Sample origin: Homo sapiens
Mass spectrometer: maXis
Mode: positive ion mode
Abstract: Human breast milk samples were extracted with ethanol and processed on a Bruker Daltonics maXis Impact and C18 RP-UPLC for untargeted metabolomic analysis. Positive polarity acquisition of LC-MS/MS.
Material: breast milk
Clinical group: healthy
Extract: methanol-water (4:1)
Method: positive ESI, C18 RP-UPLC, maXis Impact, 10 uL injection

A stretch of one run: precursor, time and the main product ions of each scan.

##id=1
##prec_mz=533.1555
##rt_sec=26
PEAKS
ion 381.0685: 6.7 | ion 363.0959: 8.0
ion 362.0976: 100.0 | ion 353.0911: 41.1
ion 344.0864: 10.5 | ion 321.0485: 14.9
ion 281.0728: 30.5 | ion 279.0363: 13.2
ion 272.0654: 46.6 | ion 263.0593: 24.4
ion 261.0266: 16.7 | ion 200.0444: 29.2
ion 191.0392: 43.0 | ion 182.0343: 31.7

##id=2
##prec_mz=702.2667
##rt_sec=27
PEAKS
ion 365.1045: 20.3 | ion 363.0981: 5.1
ion 362.0963: 100.0 | ion 353.0903: 15.0
ion 344.0859: 3.4 | ion 343.1227: 8.1
ion 325.1134: 26.4 | ion 281.0697: 5.5
ion 272.0630: 9.2 | ion 164.0627: 4.4
ion 163.0601: 69.4 | ion 145.0500: 19.9
ion 127.0386: 4.0 | ion 91.0409: 3.3

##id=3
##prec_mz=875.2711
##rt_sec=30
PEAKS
ion 533.6559: 4.4 | ion 533.1501: 11.6
ion 364.1003: 3.8 | ion 363.0999: 8.1
ion 362.0955: 100.0 | ion 353.0898: 5.3

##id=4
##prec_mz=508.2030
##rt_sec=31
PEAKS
ion 365.1065: 18.7 | ion 167.0906: 7.7
ion 166.0862: 60.6 | ion 149.0608: 4.1
ion 138.0552: 3.7 | ion 131.0511: 4.1
ion 121.0832: 6.4 | ion 120.0817: 100.0
ion 103.0553: 3.2

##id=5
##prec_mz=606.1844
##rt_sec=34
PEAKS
ion 436.1362: 11.2 | ion 435.1286: 75.3
ion 426.1211: 11.7 | ion 363.0973: 7.5
ion 362.0971: 100.0 | ion 353.0899: 16.5
ion 344.0840: 12.5 | ion 281.0674: 8.7
ion 273.0721: 9.8 | ion 272.0631: 50.0
ion 264.0642: 27.4 | ion 263.0599: 28.3
ion 200.0447: 14.7 | ion 191.0372: 26.5

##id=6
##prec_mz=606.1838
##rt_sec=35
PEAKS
ion 436.1308: 23.0 | ion 435.1251: 73.6
ion 363.0908: 15.9 | ion 362.0959: 100.0
ion 353.0898: 37.1 | ion 321.0473: 20.2
ion 281.0687: 30.2 | ion 272.0656: 36.9
ion 264.0691: 41.8 | ion 263.0589: 18.2
ion 255.0612: 19.7 | ion 200.0402: 18.8
ion 191.0397: 37.6 | ion 182.0351: 11.9

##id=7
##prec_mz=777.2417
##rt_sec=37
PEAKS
ion 629.1957: 5.1 | ion 437.1198: 5.1
ion 436.1328: 9.6 | ion 435.1261: 100.0
ion 435.0268: 3.6 | ion 433.0229: 15.8
ion 362.0948: 42.9 | ion 353.0912: 14.1
ion 337.0235: 4.1 | ion 281.0711: 8.8
ion 276.9999: 7.1 | ion 272.0696: 8.6
ion 255.0657: 3.3 | ion 200.0478: 3.1

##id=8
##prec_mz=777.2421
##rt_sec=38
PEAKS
ion 437.1157: 4.8 | ion 436.1297: 10.3
ion 435.1262: 100.0 | ion 435.0278: 5.4
ion 434.0153: 5.1 | ion 433.0171: 19.7
ion 397.0431: 10.7 | ion 362.0984: 40.9
ion 354.1005: 5.2 | ion 353.0932: 9.9
ion 276.9953: 8.1 | ion 272.0636: 8.7
ion 264.0675: 12.9 | ion 263.0615: 4.5

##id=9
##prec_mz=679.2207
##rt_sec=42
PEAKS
ion 622.0278: 4.5 | ion 552.0922: 3.5
ion 490.0345: 5.0 | ion 435.1381: 4.0
ion 366.1092: 10.1 | ion 365.1067: 100.0
ion 362.0937: 10.5 | ion 347.0847: 3.3
ion 342.0347: 4.5 | ion 337.1003: 8.4
ion 333.0146: 3.4 | ion 264.0663: 6.4
ion 191.0399: 8.2 | ion 145.0463: 3.6

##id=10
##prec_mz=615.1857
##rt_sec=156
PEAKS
ion 339.1102: 4.9 | ion 338.1060: 11.1
ion 337.1036: 100.0 | ion 301.0742: 12.5
ion 280.0987: 3.3 | ion 279.0927: 5.2

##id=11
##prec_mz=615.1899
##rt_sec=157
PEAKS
ion 466.9220: 3.2 | ion 339.1111: 3.2
ion 338.1083: 25.2 | ion 337.1043: 100.0
ion 301.0730: 16.5

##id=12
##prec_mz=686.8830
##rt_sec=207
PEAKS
ion 615.3628: 24.5 | ion 470.2760: 25.2
ion 448.2287: 24.6 | ion 413.7310: 29.6
ion 365.2050: 62.5 | ion 334.1863: 37.7
ion 282.1818: 28.4 | ion 252.1074: 65.9
ion 230.1143: 94.8 | ion 211.1426: 83.3
ion 202.1186: 36.6 | ion 195.0774: 90.7
ion 183.1496: 100.0 | ion 119.0828: 55.8

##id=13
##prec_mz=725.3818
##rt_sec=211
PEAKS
ion 693.0648: 8.7 | ion 662.9384: 6.0
ion 642.3356: 6.6 | ion 607.2881: 5.8
ion 586.3189: 6.0 | ion 578.6774: 5.9
ion 560.9636: 5.6 | ion 402.9802: 6.2
ion 350.2177: 9.2 | ion 288.2657: 5.9
ion 230.1584: 20.9 | ion 229.1527: 100.0
ion 226.1562: 5.8 | ion 183.1499: 12.2

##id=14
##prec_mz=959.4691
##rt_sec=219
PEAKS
ion 858.9023: 5.2 | ion 858.3983: 5.0
ion 830.8843: 4.5 | ion 830.6154: 4.7
ion 826.3962: 6.6 | ion 825.8788: 4.7
ion 788.1092: 4.7 | ion 787.8663: 4.7
ion 367.1619: 4.9 | ion 288.1825: 4.7
ion 287.1804: 6.6 | ion 286.1752: 100.0
ion 211.1409: 13.9 | ion 189.1225: 11.4

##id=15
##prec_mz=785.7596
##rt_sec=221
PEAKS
ion 740.4255: 19.5 | ion 715.0397: 18.6
ion 714.7056: 22.0 | ion 649.6643: 42.6
ion 649.3277: 28.9 | ion 340.1859: 19.4
ion 283.1286: 21.7 | ion 227.1058: 33.2
ion 226.1186: 100.0 | ion 213.1588: 37.2
ion 198.1251: 37.8 | ion 197.1280: 47.8
ion 185.1648: 49.0 | ion 169.1339: 78.1

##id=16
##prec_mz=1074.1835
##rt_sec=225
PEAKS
ion 1047.2762: 6.6 | ion 982.2074: 6.1
ion 940.1075: 6.3 | ion 845.3759: 5.7
ion 430.1588: 6.5 | ion 385.2426: 12.6
ion 366.1560: 5.8 | ion 287.1750: 13.4
ion 286.1760: 100.0 | ion 252.1365: 6.8
ion 211.1418: 16.1 | ion 189.1239: 7.3
ion 183.1504: 20.0 | ion 171.0788: 5.8

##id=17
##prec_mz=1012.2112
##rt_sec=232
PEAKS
ion 783.4141: 62.0 | ion 764.4163: 39.6
ion 763.4080: 100.0 | ion 735.9057: 49.9
ion 735.4039: 73.7 | ion 729.4036: 41.6
ion 598.3146: 43.2 | ion 522.7943: 63.5
ion 485.2324: 82.1 | ion 426.2306: 72.2
ion 372.1495: 64.9 | ion 280.1651: 41.5
ion 243.1107: 90.1 | ion 197.1283: 48.5

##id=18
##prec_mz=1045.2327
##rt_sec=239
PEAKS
ion 862.4766: 45.9 | ion 785.4503: 43.6
ion 782.9073: 41.5 | ion 729.4036: 42.2
ion 701.3822: 39.5 | ion 598.3234: 51.8
ion 572.3275: 38.9 | ion 485.2365: 77.1
ion 448.2324: 60.6 | ion 426.2321: 59.0
ion 372.1512: 80.5 | ion 243.1082: 100.0
ion 230.1122: 49.4 | ion 169.1321: 40.3

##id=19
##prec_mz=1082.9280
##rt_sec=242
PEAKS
ion 1052.0752: 58.5 | ion 862.4749: 100.0
ion 839.9517: 56.2 | ion 839.4385: 58.8
ion 785.4403: 69.3 | ion 784.9429: 85.6
ion 711.3999: 74.6 | ion 598.3189: 58.3
ion 572.8272: 82.9 | ion 572.3316: 62.9
ion 485.2393: 81.9 | ion 426.2360: 60.2
ion 197.1279: 90.1 | ion 169.1342: 79.4

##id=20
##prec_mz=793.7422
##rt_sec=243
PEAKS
ion 764.9326: 20.9 | ion 764.4260: 51.7
ion 763.9224: 100.0 | ion 717.3920: 29.6
ion 717.0503: 37.7 | ion 716.7269: 30.2
ion 622.6918: 21.0 | ion 514.1749: 52.8
ion 443.1393: 25.6 | ion 339.2049: 55.2
ion 284.1255: 58.6 | ion 213.0878: 95.8
ion 211.1462: 31.1 | ion 183.1473: 25.3

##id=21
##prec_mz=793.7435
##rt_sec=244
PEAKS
ion 764.9277: 40.1 | ion 764.4225: 50.0
ion 763.9238: 67.5 | ion 717.0612: 21.1
ion 716.7272: 25.0 | ion 514.1785: 35.1
ion 443.1425: 20.3 | ion 339.2042: 52.2
ion 284.1244: 38.6 | ion 213.0877: 100.0
ion 211.1430: 26.3 | ion 185.0934: 19.3
ion 183.1499: 41.1 | ion 169.1335: 19.5

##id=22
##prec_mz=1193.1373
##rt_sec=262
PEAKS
ion 1143.6534: 9.3 | ion 679.4018: 9.2
ion 509.3008: 10.4 | ion 407.1628: 21.0
ion 367.1461: 24.2 | ion 366.1397: 100.0
ion 325.1899: 14.9 | ion 204.0892: 68.5
ion 186.0755: 29.9 | ion 172.1091: 9.2
ion 169.0683: 9.5 | ion 168.0887: 9.7
ion 168.0650: 30.1 | ion 138.0573: 36.5

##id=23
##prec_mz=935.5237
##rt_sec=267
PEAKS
ion 845.4716: 61.7 | ion 844.4703: 100.0
ion 729.4125: 27.1 | ion 634.3296: 37.4
ion 563.2921: 58.3 | ion 509.3039: 37.4
ion 422.7317: 34.2 | ion 396.2265: 34.0
ion 367.1695: 28.5 | ion 334.1823: 30.0
ion 325.1894: 51.7 | ion 230.1143: 28.4
ion 197.1282: 29.3 | ion 169.1319: 56.8

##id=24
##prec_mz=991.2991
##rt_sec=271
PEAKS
ion 729.4039: 66.2 | ion 622.3921: 47.9
ion 509.3034: 52.7 | ion 448.2289: 37.9
ion 426.2360: 48.3 | ion 396.2238: 62.4
ion 325.1881: 100.0 | ion 280.1644: 43.2
ion 252.1082: 42.2 | ion 211.1453: 54.4
ion 197.1284: 72.5 | ion 183.1501: 37.4
ion 169.1320: 87.7 | ion 143.1178: 49.2

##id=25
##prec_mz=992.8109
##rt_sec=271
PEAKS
ion 863.4759: 41.4 | ion 729.4017: 55.6
ion 509.3043: 55.2 | ion 448.2303: 58.3
ion 396.2241: 61.0 | ion 325.1877: 100.0
ion 298.1759: 47.7 | ion 282.1808: 44.0
ion 280.1658: 63.4 | ion 211.1431: 47.1
ion 197.1293: 63.4 | ion 183.1488: 61.0
ion 169.1337: 77.4 | ion 136.0745: 43.9

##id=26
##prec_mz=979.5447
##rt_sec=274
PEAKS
ion 974.0066: 32.9 | ion 973.4860: 38.3
ion 770.4188: 24.0 | ion 567.3326: 23.6
ion 566.3268: 37.8 | ion 453.2473: 39.0
ion 367.2332: 28.8 | ion 340.1608: 34.2
ion 283.1307: 23.6 | ion 268.1665: 58.6
ion 226.1192: 100.0 | ion 198.1278: 21.4
ion 169.1335: 35.8 | ion 169.0980: 43.0

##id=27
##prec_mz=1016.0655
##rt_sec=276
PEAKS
ion 862.4717: 44.1 | ion 622.3953: 33.9
ion 448.2278: 34.5 | ion 426.2449: 31.7
ion 396.2259: 52.0 | ion 325.1849: 63.4
ion 298.1776: 32.6 | ion 282.1827: 39.6
ion 226.1188: 38.7 | ion 211.1402: 33.4
ion 197.1318: 43.2 | ion 183.1518: 100.0
ion 169.1326: 51.0 | ion 101.0732: 32.1

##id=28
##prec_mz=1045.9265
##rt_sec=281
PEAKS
ion 883.5095: 22.4 | ion 780.9529: 26.1
ion 770.4187: 24.1 | ion 584.3015: 22.9
ion 453.2465: 29.0 | ion 436.2562: 30.9
ion 410.2372: 32.4 | ion 367.2341: 31.8
ion 282.1768: 22.6 | ion 268.1638: 39.8
ion 226.1183: 100.0 | ion 211.1433: 46.9
ion 183.1467: 37.6 | ion 169.1331: 23.6

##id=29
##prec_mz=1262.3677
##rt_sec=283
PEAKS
ion 1072.5609: 65.4 | ion 1072.0612: 100.0
ion 1071.5585: 86.9 | ion 578.2963: 45.0
ion 566.3279: 56.0 | ion 473.2386: 50.5
ion 410.2388: 73.9 | ion 367.2325: 60.1
ion 340.1639: 51.7 | ion 318.1470: 58.8
ion 268.1643: 69.5 | ion 226.1189: 90.8
ion 211.1436: 79.5 | ion 183.1483: 61.5

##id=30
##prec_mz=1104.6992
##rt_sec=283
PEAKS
ion 1072.5574: 51.7 | ion 1072.0582: 69.6
ion 1071.5613: 51.1 | ion 973.9944: 47.1
ion 973.5021: 36.7 | ion 566.3273: 37.2
ion 410.2383: 51.8 | ion 367.2332: 55.2
ion 340.1628: 35.2 | ion 268.1669: 42.7
ion 226.1177: 100.0 | ion 211.1440: 75.9
ion 183.1494: 38.3 | ion 136.0749: 35.7

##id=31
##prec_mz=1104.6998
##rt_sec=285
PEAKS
ion 1072.5663: 39.8 | ion 1072.0591: 51.4
ion 1071.5609: 56.8 | ion 973.5121: 36.1
ion 566.3252: 37.4 | ion 473.2369: 40.9
ion 453.2433: 36.9 | ion 410.2377: 51.0
ion 340.1598: 42.1 | ion 282.1794: 36.0
ion 268.1654: 57.9 | ion 226.1182: 100.0
ion 211.1444: 67.6 | ion 183.1494: 55.1

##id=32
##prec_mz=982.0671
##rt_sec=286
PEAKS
ion 677.3843: 18.5 | ion 473.2417: 26.2
ion 453.2418: 17.5 | ion 410.2380: 24.8
ion 367.2336: 19.4 | ion 344.1992: 18.7
ion 340.1602: 37.2 | ion 268.1646: 19.1
ion 227.1023: 22.0 | ion 226.1190: 100.0
ion 217.1347: 23.4 | ion 211.1461: 51.1
ion 183.1479: 40.0 | ion 169.0968: 20.7

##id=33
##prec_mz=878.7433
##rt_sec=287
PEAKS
ion 815.7814: 32.7 | ion 815.4521: 30.6
ion 507.2252: 44.2 | ion 245.1300: 28.3
ion 226.1184: 100.0 | ion 211.1441: 37.5
ion 203.1214: 85.4 | ion 197.1298: 30.5
ion 183.1468: 51.6 | ion 169.1315: 36.9
ion 155.1186: 38.8 | ion 136.0746: 30.1
ion 129.1035: 26.7 | ion 110.0730: 32.1

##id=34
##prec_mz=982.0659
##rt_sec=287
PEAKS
ion 973.5195: 24.4 | ion 480.3156: 24.3
ion 473.2417: 21.6 | ion 453.2532: 21.5
ion 367.2335: 23.0 | ion 340.1584: 24.7
ion 324.2365: 20.6 | ion 268.1630: 22.5
ion 233.1284: 19.5 | ion 226.1183: 100.0
ion 211.1463: 36.8 | ion 183.1504: 38.9
ion 169.1317: 24.5 | ion 167.0795: 19.9

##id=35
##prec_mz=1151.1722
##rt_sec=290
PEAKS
ion 584.3090: 56.9 | ion 566.3280: 35.3
ion 473.2415: 42.0 | ion 465.2117: 41.5
ion 453.2459: 36.8 | ion 410.2382: 58.2
ion 367.2352: 36.8 | ion 340.1588: 51.5
ion 318.1447: 39.2 | ion 268.1656: 40.9
ion 245.1286: 46.6 | ion 226.1191: 100.0
ion 211.1439: 56.4 | ion 183.1479: 59.4

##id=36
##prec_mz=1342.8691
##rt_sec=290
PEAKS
ion 776.4607: 68.5 | ion 682.3717: 51.2
ion 584.8067: 71.9 | ion 584.3088: 78.8
ion 578.2960: 50.5 | ion 566.3297: 53.9
ion 453.2457: 63.0 | ion 437.2179: 77.2
ion 410.2394: 62.6 | ion 367.2335: 53.8
ion 318.1454: 77.3 | ion 268.1650: 73.3
ion 226.1173: 100.0 | ion 211.1471: 56.3

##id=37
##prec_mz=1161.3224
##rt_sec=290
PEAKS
ion 677.3864: 27.9 | ion 620.3251: 28.2
ion 619.8220: 33.4 | ion 566.3264: 29.3
ion 473.2390: 40.6 | ion 465.2129: 30.1
ion 453.2455: 33.5 | ion 410.2379: 52.0
ion 340.1631: 42.7 | ion 315.2026: 29.3
ion 268.1667: 44.7 | ion 226.1181: 100.0
ion 211.1447: 55.1 | ion 183.1488: 48.6

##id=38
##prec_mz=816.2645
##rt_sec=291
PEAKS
ion 507.2157: 27.9 | ion 410.2397: 32.7
ion 340.1641: 41.2 | ion 315.2014: 29.0
ion 245.1282: 31.4 | ion 226.1176: 100.0
ion 217.1358: 27.5 | ion 211.1424: 47.1
ion 200.1390: 30.1 | ion 198.1214: 31.9
ion 183.1492: 36.0 | ion 147.0748: 41.7
ion 130.0501: 24.1 | ion 129.1039: 42.1

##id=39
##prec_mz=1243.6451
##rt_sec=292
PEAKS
ion 942.4910: 39.5 | ion 677.3961: 48.9
ion 584.3137: 54.2 | ion 578.2967: 40.7
ion 567.3317: 39.2 | ion 473.2368: 44.6
ion 465.2116: 44.1 | ion 453.2465: 64.3
ion 410.2384: 63.7 | ion 340.1634: 57.8
ion 318.1446: 42.6 | ion 244.1651: 71.1
ion 226.1190: 100.0 | ion 211.1483: 58.8

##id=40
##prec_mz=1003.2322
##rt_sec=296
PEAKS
ion 780.4478: 18.3 | ion 566.3104: 16.5
ion 470.2397: 17.6 | ion 453.2406: 24.3
ion 436.2561: 22.0 | ion 340.1832: 28.1
ion 323.1723: 16.9 | ion 268.1653: 47.1
ion 257.1182: 13.6 | ion 226.1179: 100.0
ion 215.1379: 17.1 | ion 211.1428: 21.0
ion 198.1239: 20.5 | ion 177.1011: 14.1

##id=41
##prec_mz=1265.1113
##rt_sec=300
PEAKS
ion 1059.6237: 23.9 | ion 598.2975: 20.1
ion 566.3209: 18.6 | ion 436.2543: 32.6
ion 367.2338: 23.7 | ion 339.1979: 18.0
ion 327.1629: 19.4 | ion 323.1710: 26.0
ion 282.1797: 27.4 | ion 268.1662: 22.6
ion 226.1198: 100.0 | ion 211.1437: 68.2
ion 198.1243: 22.7 | ion 183.1485: 40.8

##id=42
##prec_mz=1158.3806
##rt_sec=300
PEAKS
ion 946.5405: 21.1 | ion 624.3743: 23.5
ion 598.2997: 20.9 | ion 511.2843: 18.0
ion 437.2567: 19.1 | ion 436.2528: 37.3
ion 340.1978: 16.9 | ion 323.1716: 36.7
ion 245.1284: 20.0 | ion 226.1183: 100.0
ion 211.1443: 55.2 | ion 198.1246: 25.0
ion 183.1482: 49.5 | ion 169.1328: 21.1

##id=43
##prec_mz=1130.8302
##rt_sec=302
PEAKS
ion 697.3681: 17.9 | ion 624.3703: 17.6
ion 598.2999: 20.0 | ion 511.2797: 17.5
ion 470.2388: 18.0 | ion 436.2561: 45.0
ion 408.2498: 16.0 | ion 354.1740: 18.2
ion 339.2054: 23.1 | ion 323.1680: 19.3
ion 227.1215: 17.4 | ion 226.1177: 100.0
ion 211.1424: 37.6 | ion 183.1489: 46.8

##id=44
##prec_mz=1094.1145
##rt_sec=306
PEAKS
ion 624.3645: 28.1 | ion 533.3153: 23.4
ion 511.2882: 22.1 | ion 470.2444: 17.3
ion 453.2475: 20.5 | ion 436.2521: 45.3
ion 422.2436: 17.4 | ion 323.1734: 30.7
ion 227.1194: 21.3 | ion 226.1183: 100.0
ion 212.1425: 16.9 | ion 211.1436: 43.2
ion 198.1219: 24.3 | ion 183.1517: 40.4

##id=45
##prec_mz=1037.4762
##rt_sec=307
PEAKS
ion 905.4917: 16.5 | ion 511.2866: 23.1
ion 453.2458: 18.9 | ion 436.2532: 31.3
ion 354.1801: 17.8 | ion 327.1673: 18.7
ion 323.1702: 27.8 | ion 268.1641: 16.3
ion 227.1183: 18.9 | ion 226.1542: 19.2
ion 226.1189: 100.0 | ion 211.1437: 67.6
ion 198.1243: 22.0 | ion 183.1495: 50.1

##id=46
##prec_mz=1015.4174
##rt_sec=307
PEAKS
ion 697.3741: 15.3 | ion 640.3776: 18.4
ion 624.3686: 32.3 | ion 598.2998: 14.9
ion 511.2875: 22.1 | ion 436.2545: 26.6
ion 354.1768: 20.1 | ion 323.1728: 20.0
ion 286.1763: 15.1 | ion 226.1188: 100.0
ion 215.1391: 18.4 | ion 211.1450: 39.7
ion 198.1259: 21.3 | ion 183.1496: 38.1

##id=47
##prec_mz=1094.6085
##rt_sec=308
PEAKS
ion 698.3688: 16.0 | ion 624.3699: 30.5
ion 598.2982: 21.4 | ion 453.2452: 17.6
ion 436.2519: 24.0 | ion 354.1761: 22.2
ion 327.1655: 17.5 | ion 323.1715: 36.5
ion 268.1301: 15.7 | ion 226.1192: 100.0
ion 211.1432: 33.3 | ion 198.1267: 29.2
ion 183.1491: 47.0 | ion 136.0777: 16.7

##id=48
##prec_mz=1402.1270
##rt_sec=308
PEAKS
ion 624.3700: 45.8 | ion 511.2850: 40.0
ion 470.2457: 26.9 | ion 437.2580: 29.0
ion 436.2559: 86.4 | ion 339.2030: 25.6
ion 327.1665: 31.1 | ion 323.1737: 44.3
ion 226.1190: 100.0 | ion 211.1428: 47.6
ion 203.1184: 26.6 | ion 198.1241: 26.6
ion 197.1275: 28.5 | ion 183.1496: 27.0

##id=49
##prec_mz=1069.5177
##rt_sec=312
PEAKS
ion 624.3741: 21.8 | ion 598.3070: 11.8
ion 511.2885: 14.8 | ion 470.2423: 14.2
ion 453.2436: 13.6 | ion 436.2545: 38.4
ion 426.2336: 12.3 | ion 354.1750: 24.6
ion 323.1751: 18.8 | ion 226.1182: 100.0
ion 211.1448: 31.8 | ion 198.1274: 13.7
ion 183.1490: 38.7 | ion 110.0709: 12.3

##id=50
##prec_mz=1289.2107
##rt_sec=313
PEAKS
ion 1074.5667: 28.8 | ion 912.4948: 32.4
ion 911.4973: 44.3 | ion 584.3026: 31.4
ion 566.3230: 30.2 | ion 549.3381: 43.7
ion 453.2450: 27.6 | ion 436.2546: 36.8
ion 410.2430: 48.1 | ion 226.1181: 100.0
ion 213.1218: 31.4 | ion 211.1414: 51.2
ion 198.1258: 29.5 | ion 101.0730: 34.3

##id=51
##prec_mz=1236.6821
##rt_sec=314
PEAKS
ion 1060.6135: 14.6 | ion 1059.6034: 16.2
ion 905.4765: 15.0 | ion 440.2477: 13.9
ion 436.2535: 24.0 | ion 399.2246: 18.3
ion 381.2152: 20.8 | ion 342.1835: 20.3
ion 341.1813: 83.7 | ion 323.1731: 15.0
ion 268.1305: 21.0 | ion 226.1184: 100.0
ion 198.1225: 16.0 | ion 183.1489: 13.5

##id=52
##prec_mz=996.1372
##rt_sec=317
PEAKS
ion 624.3682: 20.4 | ion 453.2458: 19.0
ion 436.2534: 19.7 | ion 410.2351: 15.9
ion 354.1778: 24.3 | ion 323.1755: 20.7
ion 280.1642: 13.0 | ion 226.1184: 100.0
ion 211.1439: 35.5 | ion 207.1143: 13.9
ion 198.1237: 22.3 | ion 183.1481: 43.5
ion 169.1320: 16.1 | ion 169.0969: 16.2

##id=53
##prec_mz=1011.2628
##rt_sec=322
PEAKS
ion 624.3736: 32.7 | ion 511.2854: 22.4
ion 473.2395: 20.5 | ion 453.2487: 23.5
ion 436.2542: 29.3 | ion 410.2372: 21.1
ion 367.2343: 20.5 | ion 354.1745: 26.8
ion 327.1676: 25.6 | ion 323.1712: 21.1
ion 226.1517: 20.1 | ion 226.1191: 100.0
ion 211.1445: 51.0 | ion 183.1497: 39.1

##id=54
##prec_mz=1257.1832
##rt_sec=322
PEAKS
ion 1143.6335: 29.7 | ion 911.5087: 41.9
ion 566.3209: 28.1 | ion 453.2425: 31.1
ion 436.2538: 35.1 | ion 410.2402: 47.3
ion 367.2345: 42.4 | ion 323.1739: 27.0
ion 282.1820: 29.1 | ion 268.1665: 37.8
ion 261.1244: 30.4 | ion 226.1206: 100.0
ion 211.1427: 42.5 | ion 183.1470: 25.5

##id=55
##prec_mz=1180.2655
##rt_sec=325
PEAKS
ion 1143.6420: 30.0 | ion 663.3764: 23.3
ion 624.3723: 38.5 | ion 511.2909: 27.7
ion 470.2448: 25.1 | ion 436.2541: 71.5
ion 410.2406: 28.9 | ion 354.1807: 40.3
ion 323.1760: 34.9 | ion 268.1631: 24.0
ion 226.1196: 100.0 | ion 211.1486: 47.0
ion 198.1254: 30.2 | ion 183.1502: 24.5

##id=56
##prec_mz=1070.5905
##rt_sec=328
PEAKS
ion 862.4666: 24.3 | ion 640.3897: 22.3
ion 624.3622: 29.5 | ion 436.2524: 48.0
ion 410.2390: 23.9 | ion 323.1714: 28.6
ion 268.1650: 24.6 | ion 226.1544: 23.3
ion 226.1177: 100.0 | ion 211.1456: 58.4
ion 198.1213: 33.0 | ion 197.1281: 22.8
ion 183.1481: 61.5 | ion 115.0868: 24.7

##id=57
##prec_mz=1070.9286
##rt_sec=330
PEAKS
ion 640.3900: 19.4 | ion 624.3785: 20.9
ion 598.2965: 22.7 | ion 473.2319: 18.9
ion 453.2369: 22.9 | ion 436.2533: 24.9
ion 324.2266: 27.4 | ion 323.1715: 21.9
ion 309.1517: 30.1 | ion 245.1301: 20.5
ion 227.1181: 29.1 | ion 226.1182: 100.0
ion 211.1414: 36.2 | ion 183.1486: 45.9

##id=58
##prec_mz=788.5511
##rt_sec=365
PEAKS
ion 786.6074: 5.2 | ion 605.5482: 12.8
ion 604.5450: 11.0 | ion 603.5362: 32.3
ion 467.9394: 5.1 | ion 341.3036: 6.5
ion 339.2869: 4.9 | ion 255.0217: 5.2
ion 226.1241: 8.5 | ion 212.9136: 4.8
ion 185.0760: 6.0 | ion 184.0731: 100.0
ion 173.0316: 4.7 | ion 169.1994: 4.7

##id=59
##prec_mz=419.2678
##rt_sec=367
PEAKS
ion 419.2660: 4.9 | ion 283.1401: 9.9
ion 266.1339: 7.1 | ion 265.1322: 100.0
ion 248.1225: 4.7 | ion 247.1207: 53.7
ion 230.1132: 3.1 | ion 229.1099: 16.3
ion 211.1005: 12.1

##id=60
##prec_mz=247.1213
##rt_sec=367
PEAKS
ion 247.1191: 100.0 | ion 230.1077: 13.2
ion 229.1113: 77.5 | ion 229.0771: 12.3
ion 219.0934: 9.7 | ion 211.1066: 43.1
ion 210.0461: 11.4 | ion 203.0760: 10.7
ion 156.9764: 10.8 | ion 153.0205: 10.1
ion 148.0888: 12.4 | ion 110.9750: 12.3
ion 97.9622: 10.0 | ion 97.0306: 10.7
